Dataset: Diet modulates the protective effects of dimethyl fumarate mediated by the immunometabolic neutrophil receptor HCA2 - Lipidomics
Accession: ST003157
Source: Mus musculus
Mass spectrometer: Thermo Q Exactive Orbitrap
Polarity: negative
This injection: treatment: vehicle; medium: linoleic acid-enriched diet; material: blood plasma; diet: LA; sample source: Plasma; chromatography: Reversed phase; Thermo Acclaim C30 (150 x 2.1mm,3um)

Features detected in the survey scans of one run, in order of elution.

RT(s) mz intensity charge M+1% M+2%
306 751.270 8.9e4 - - -
306 658.446 8.5e4 - - -
306 849.270 7.9e4 - - -
306 692.451 5.9e4 - - -
306 683.283 5.0e4 - - -
309 820.503 2.2e5 1 53 -
309 941.217 1.4e5 - - -
309 914.508 6.0e4 - - -
310 911.571 6.2e4 1 47 -
310 663.426 5.7e4 1 46 -
312 913.586 1.0e6 1 55 -
312 665.489 2.5e5 1 43 -
312 605.467 2.4e5 1 33 -
312 677.489 2.3e5 1 42 -
312 617.467 2.2e5 1 35 -
312 718.468 7.0e4 - - -
312 632.925 5.7e4 - - -
312 745.477 4.5e4 - - -
314 961.607 9.9e5 1 62 25
314 951.579 8.0e5 1 58 42
314 978.598 3.0e5 1 53 19
314 709.517 1.5e5 1 37 -
314 1005.634 1.1e5 1 75 -
314 649.494 8.4e4 1 52 -
314 1023.625 6.8e4 1 55 -
314 1029.596 5.9e4 1 80 -
314 1069.630 4.9e4 1 40 -
314 725.427 4.5e4 - - -
314 938.587 4.5e4 - - -
314 442.093 4.4e4 - - -
314 777.504 4.2e4 - - -
316 508.357 1.0e6 1 32 5
316 576.345 2.3e5 1 26 -
316 1311.675 1.9e5 1 64 34
316 1215.689 1.3e5 1 71 -
316 822.561 6.6e4 - - -
316 644.333 6.3e4 1 38 -
316 712.321 6.3e4 1 38 -
316 1283.676 6.0e4 - - -
316 780.308 5.9e4 1 32 -
